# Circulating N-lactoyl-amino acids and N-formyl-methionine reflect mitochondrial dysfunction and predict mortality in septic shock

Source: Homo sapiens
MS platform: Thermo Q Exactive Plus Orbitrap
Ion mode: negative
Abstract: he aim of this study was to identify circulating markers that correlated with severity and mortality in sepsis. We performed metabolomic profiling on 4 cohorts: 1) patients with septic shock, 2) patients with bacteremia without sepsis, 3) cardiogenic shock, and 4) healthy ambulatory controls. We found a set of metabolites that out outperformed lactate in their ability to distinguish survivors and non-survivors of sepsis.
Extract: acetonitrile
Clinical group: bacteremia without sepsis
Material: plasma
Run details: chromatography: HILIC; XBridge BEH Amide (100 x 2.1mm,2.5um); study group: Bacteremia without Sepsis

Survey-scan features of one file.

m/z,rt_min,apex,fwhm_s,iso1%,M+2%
82.954,3.96,1.8e6,30,-,-
99.045,3.98,1.2e6,5,-,-
141.017,4.02,5.1e6,17,5,-
133.051,4.04,2.9e6,5,5,-
111.020,4.04,1.3e6,4,-,-
203.083,4.06,1.7e7,7,12,-
188.056,4.06,2.3e6,6,-,-
155.010,4.06,1.4e6,6,8,-
165.019,4.06,1.2e6,5,-,-
349.017,4.08,8.6e6,5,12,6
131.035,4.08,2.4e6,5,-,-
87.045,4.08,2.3e6,5,-,-
147.045,4.08,1.9e6,4,12,-
88.997,4.08,1.2e6,5,-,-
261.079,4.10,2.5e6,6,12,-
277.073,4.10,1.8e6,7,10,-
163.061,4.10,1.1e6,12,-,-
89.025,4.12,7.5e8,6,0,1
92.035,4.12,5.1e8,6,0,1
164.072,4.12,1.3e8,7,9,-
190.052,4.12,3.6e7,6,3,1
187.042,4.12,3.1e7,7,6,1
90.028,4.12,2.5e7,6,-,-
215.033,4.12,1.2e7,8,8,34
193.062,4.12,9.6e6,7,-,-
189.056,4.12,9.0e6,6,5,13
186.045,4.12,7.3e6,6,10,27
199.038,4.12,6.0e6,7,7,31
343.067,4.12,5.0e6,5,17,-
223.082,4.12,4.7e6,9,10,-
179.056,4.12,2.8e6,7,6,-
87.009,4.12,2.8e6,8,-,-
182.066,4.12,2.6e6,6,-,-
192.066,4.12,2.4e6,7,-,-
221.012,4.12,2.3e6,6,-,-
224.022,4.12,2.2e6,6,-,-
204.048,4.12,2.1e6,7,6,10
196.047,4.12,1.6e6,5,-,-
264.089,4.12,1.5e6,7,-,-
288.986,4.12,1.2e6,10,15,-
105.047,4.16,2.5e7,5,2,-
323.080,4.16,2.2e6,6,16,-
203.064,4.16,2.0e6,5,-,-
206.074,4.16,1.4e6,5,-,-
427.218,4.20,1.8e6,6,21,-
280.070,4.20,1.1e6,6,-,-
383.192,4.22,3.0e6,6,19,-
189.040,4.24,3.2e7,5,7,1
336.657,4.24,1.9e6,8,36,-
130.087,4.26,1.0e8,7,0,-
131.091,4.26,6.6e6,7,2,-
339.166,4.26,2.7e6,6,14,-
201.057,4.26,2.0e6,6,8,-
73.030,4.26,1.6e6,7,-,-
269.054,4.28,2.7e6,6,8,33
295.140,4.28,1.3e6,5,14,-
130.051,4.30,1.2e7,5,5,-
88.041,4.30,3.0e6,5,-,-
135.068,4.30,2.1e6,5,-,-
243.062,4.32,2.7e7,7,10,1
153.030,4.32,1.2e6,7,6,-
141.017,4.34,6.2e6,13,-,-
325.096,4.36,1.1e7,8,12,4
183.016,4.38,1.8e7,8,5,1
218.103,4.38,2.7e6,5,9,-
83.025,4.38,1.3e6,76,-,-
244.094,4.40,1.5e6,7,9,-
613.359,4.40,1.1e6,7,36,8
149.045,4.42,6.1e6,11,6,1
131.091,4.42,2.7e6,7,8,-
130.087,4.44,5.4e7,6,0,-
131.091,4.46,3.5e6,5,6,-
128.072,4.46,1.7e6,6,6,-
160.061,4.50,1.5e7,5,7,1
151.061,4.52,8.6e6,6,6,1
141.017,4.52,7.2e6,16,4,-
256.059,4.52,5.3e6,8,8,31
133.051,4.52,4.1e6,5,6,-
187.038,4.52,2.5e6,6,6,33
144.067,4.54,5.6e6,5,7,-
311.116,4.54,2.1e6,5,10,-
130.051,4.54,1.9e6,7,5,-
161.045,4.54,1.5e6,6,8,-
148.044,4.56,7.9e6,6,-,-
116.035,4.56,6.1e6,6,5,-
279.089,4.56,1.3e6,6,-,-
119.035,4.58,3.1e7,6,5,1
144.030,4.58,4.5e6,6,-,-
77.021,4.58,1.2e6,5,-,-
151.007,4.59,7.6e6,5,-,-
126.020,4.59,2.7e6,11,5,-
182.032,4.61,1.3e6,4,-,-
89.025,4.63,9.8e6,5,-,-
394.029,4.63,6.9e6,7,14,8
350.039,4.63,4.6e6,7,13,9
454.050,4.63,3.7e6,7,18,7
239.024,4.63,2.8e6,7,8,4
151.007,4.65,6.7e6,6,5,-
328.107,4.65,2.9e6,6,12,4
176.093,4.65,1.6e6,6,8,-
202.108,4.67,1.2e6,6,10,-
311.666,4.75,3.1e7,5,36,-
624.339,4.75,8.9e6,6,35,9
180.067,4.77,1.9e7,7,10,1
222.135,4.77,1.4e6,18,10,-
139.026,4.79,1.4e7,8,4,-
96.021,4.79,2.8e6,6,4,-
183.029,4.79,2.2e6,8,4,-
182.032,4.81,1.2e8,8,6,1
165.005,4.81,1.1e7,8,6,-
387.053,4.81,2.1e6,6,10,-
326.088,4.85,1.9e7,6,14,2
199.969,4.85,7.3e6,6,3,8
506.151,4.85,1.2e6,5,17,-
514.137,4.85,1.1e6,6,20,-
509.127,4.85,1.1e6,6,23,-
116.072,4.87,8.8e7,6,0,-
117.075,4.87,4.9e6,6,2,-
451.103,4.87,3.1e6,6,16,-
126.003,4.87,1.1e6,4,-,-
146.046,4.89,1.8e7,7,5,1
128.035,4.91,5.5e7,7,4,1
271.004,4.91,2.8e6,7,5,9
249.022,4.91,2.0e6,6,-,-
308.099,4.93,6.1e6,13,-,-
169.062,4.97,1.6e6,11,9,-
141.017,5.01,1.0e7,42,-,-
261.028,5.01,1.2e6,6,-,-
114.056,5.03,3.1e7,6,5,1
89.025,5.03,2.2e7,5,-,-
105.019,5.03,1.4e7,8,4,1
180.034,5.03,4.0e6,9,5,-
314.119,5.03,2.7e6,7,6,-
160.061,5.03,2.0e6,6,-,-
142.051,5.03,1.3e6,6,-,-
196.059,5.03,1.3e6,6,-,-
124.007,5.04,7.6e7,7,2,4
92.035,5.04,3.1e7,5,-,-
119.035,5.04,1.6e7,3,-,-
294.120,5.04,1.4e7,6,12,-
300.139,5.04,6.8e6,6,-,-
304.071,5.04,3.5e6,7,10,5
287.052,5.04,2.4e6,6,-,-
360.097,5.04,2.0e6,9,12,-
310.091,5.04,1.9e6,7,-,-
187.072,5.04,1.7e6,5,-,-
581.297,5.04,1.5e6,6,33,-
360.131,5.04,1.5e6,7,39,-
242.052,5.04,1.2e6,13,-,-
285.083,5.04,1.2e6,9,11,-
215.033,5.06,6.2e7,16,7,33
221.053,5.06,2.9e7,16,-,-
74.024,5.06,1.9e7,7,-,-
105.038,5.06,1.2e7,3,-,-
149.055,5.06,1.0e7,5,-,-
132.030,5.06,6.8e6,3,-,-
351.141,5.06,4.1e6,5,15,-
217.048,5.06,4.1e6,7,7,32
177.040,5.06,3.5e6,16,7,11
171.077,5.06,3.4e6,6,9,-
175.072,5.06,2.9e6,5,-,-
357.161,5.06,1.9e6,5,-,-
125.024,5.06,1.6e6,3,-,-
176.039,5.06,1.5e6,5,-,-
356.102,5.06,1.4e6,5,21,-
132.067,5.06,1.1e6,5,-,-
181.072,5.08,5.4e7,7,7,1
101.025,5.08,4.2e7,14,-,-
223.050,5.08,9.0e6,16,-,-
184.098,5.08,2.4e6,8,10,-
220.049,5.08,2.1e6,16,-,-
114.020,5.10,4.5e6,3,-,-
583.312,5.10,3.5e6,6,34,-
299.098,5.10,3.2e6,6,-,-
133.051,5.10,1.9e6,6,-,-
100.031,5.10,1.9e6,7,-,-
305.118,5.10,1.7e6,5,-,-
191.056,5.10,1.5e6,6,-,-
312.094,5.10,1.4e6,8,13,-
132.030,5.12,3.6e7,5,5,1
319.115,5.12,6.3e6,6,13,-
155.046,5.12,4.1e6,5,-,-
401.697,5.12,3.7e6,7,-,-
325.135,5.12,2.8e6,6,-,-
311.666,5.12,2.7e6,7,-,-
404.707,5.12,1.8e6,7,-,-
491.729,5.12,1.4e6,7,-,-
131.035,5.14,1.3e7,9,5,13
90.019,5.14,5.3e6,9,-,-
75.009,5.14,2.5e6,7,-,-
202.120,5.14,1.2e6,8,-,-
179.048,5.14,1.2e6,13,-,-
71.014,5.16,4.6e7,8,3,2
119.035,5.16,4.1e7,10,4,1
149.045,5.16,3.6e7,8,5,1
139.051,5.16,1.2e7,6,6,-
222.062,5.16,1.0e7,12,7,2
359.119,5.16,9.8e6,12,12,3
365.139,5.16,9.4e6,12,6,3
567.317,5.16,7.6e6,5,30,7
